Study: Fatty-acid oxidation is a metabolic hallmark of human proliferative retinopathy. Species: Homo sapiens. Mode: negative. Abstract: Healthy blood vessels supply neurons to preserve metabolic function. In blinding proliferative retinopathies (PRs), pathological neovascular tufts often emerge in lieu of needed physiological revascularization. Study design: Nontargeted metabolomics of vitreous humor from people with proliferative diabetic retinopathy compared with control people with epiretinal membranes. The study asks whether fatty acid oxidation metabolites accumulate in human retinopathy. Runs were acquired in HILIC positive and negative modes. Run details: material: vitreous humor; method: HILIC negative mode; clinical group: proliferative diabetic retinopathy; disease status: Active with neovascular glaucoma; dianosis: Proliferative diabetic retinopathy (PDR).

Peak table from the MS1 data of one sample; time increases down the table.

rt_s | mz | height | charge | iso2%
793 | 76.970 | 1.3e6 | - | -
795 | 76.970 | 1.4e6 | - | -
796 | 120.022 | 4.4e5 | - | -
797 | 212.067 | 1.2e5 | - | -
800 | 172.951 | 3.2e5 | - | -
800 | 89.024 | 1.1e6 | - | -
800 | 142.017 | 2.9e5 | - | -
800 | 75.009 | 2.1e5 | - | -
800 | 155.947 | 6.9e5 | - | -
800 | 120.022 | 4.2e5 | - | -
801 | 76.970 | 1.4e6 | - | -
802 | 390.965 | 2.3e5 | - | -
804 | 172.951 | 3.4e5 | - | -
805 | 76.970 | 1.3e6 | - | -
805 | 120.022 | 3.7e5 | - | -
805 | 136.991 | 3.6e5 | - | -
805 | 213.707 | 1.7e5 | - | -
807 | 391.909 | 2.1e5 | - | -
809 | 116.072 | 1.2e5 | - | -
809 | 76.970 | 1.3e6 | - | -
809 | 116.929 | 3.2e5 | - | -
809 | 212.086 | 1.5e5 | - | -
811 | 212.067 | 1.3e5 | - | -
812 | 76.970 | 1.2e6 | - | -
813 | 75.009 | 1.8e5 | - | -
814 | 120.022 | 2.7e5 | - | -
817 | 89.024 | 1.3e6 | - | -
819 | 120.022 | 3.0e5 | - | -
820 | 76.970 | 1.2e6 | - | -
820 | 172.950 | 3.5e5 | - | -
821 | 136.991 | 3.3e5 | - | -
822 | 120.022 | 2.5e5 | - | -
823 | 172.951 | 3.3e5 | - | -
824 | 89.024 | 1.3e6 | - | -
824 | 120.022 | 2.8e5 | - | -
824 | 136.991 | 3.6e5 | - | -
826 | 89.024 | 1.4e6 | - | -
826 | 172.951 | 3.3e5 | - | -
828 | 89.024 | 1.4e6 | - | -
828 | 313.931 | 6.7e5 | - | -
828 | 243.368 | 2.4e5 | - | -
828 | 237.030 | 2.1e5 | - | -
828 | 173.962 | 1.3e5 | - | -
828 | 115.004 | 1.5e5 | - | -
828 | 136.991 | 3.7e5 | - | -
829 | 115.040 | 1.3e5 | - | -
830 | 76.970 | 1.4e6 | - | -
831 | 212.065 | 1.6e5 | - | -
831 | 172.951 | 4.2e5 | - | -
831 | 243.034 | 4.9e5 | - | -
831 | 95.980 | 4.5e5 | - | -
831 | 116.929 | 3.4e5 | - | -
831 | 233.978 | 3.0e5 | - | -
831 | 228.370 | 2.5e5 | - | -
832 | 89.024 | 1.4e6 | - | -
832 | 365.054 | 5.5e5 | - | -
832 | 136.991 | 3.8e5 | - | -
832 | 156.005 | 1.3e5 | - | -
833 | 172.966 | 4.6e5 | - | -
833 | 258.390 | 1.3e5 | - | -
833 | 365.556 | 2.4e5 | - | -
833 | 172.950 | 4.0e5 | - | -
833 | 136.991 | 4.8e5 | - | -
834 | 95.980 | 5.3e5 | - | -
834 | 410.585 | 2.9e5 | - | -
834 | 213.707 | 2.2e5 | - | -
834 | 199.044 | 1.6e5 | 3 | -
834 | 228.705 | 1.3e5 | - | -
835 | 364.562 | 1.8e5 | - | -
835 | 172.968 | 1.7e5 | - | -
836 | 119.017 | 3.2e5 | - | -
836 | 273.053 | 2.3e5 | - | -
836 | 410.083 | 6.4e5 | - | -
836 | 234.976 | 2.0e5 | - | -
836 | 214.082 | 1.2e5 | - | -
837 | 156.001 | 2.4e5 | - | -
839 | 212.067 | 1.7e5 | - | -
839 | 89.024 | 1.6e6 | - | -
840 | 117.019 | 1.4e5 | - | -
842 | 96.977 | 2.9e5 | - | -
842 | 115.040 | 1.2e5 | - | -
843 | 89.024 | 1.6e6 | - | -
843 | 172.951 | 3.9e5 | - | -
843 | 108.996 | 3.9e5 | - | -
843 | 172.950 | 3.6e5 | - | -
843 | 73.029 | 1.2e5 | - | -
844 | 537.343 | 2.4e5 | 1 | -
845 | 364.239 | 1.6e5 | - | -
845 | 212.086 | 2.3e5 | - | -
845 | 434.300 | 1.6e5 | - | -
845 | 175.051 | 1.3e5 | - | -
846 | 173.009 | 5.9e5 | - | -
846 | 365.223 | 1.4e5 | - | -
847 | 407.281 | 7.0e5 | - | -
847 | 485.313 | 4.9e5 | - | -
847 | 512.331 | 3.8e5 | - | -
847 | 554.372 | 1.8e5 | - | -
847 | 175.035 | 1.3e5 | - | -
847 | 212.067 | 2.3e5 | - | -
848 | 172.951 | 4.2e5 | - | -
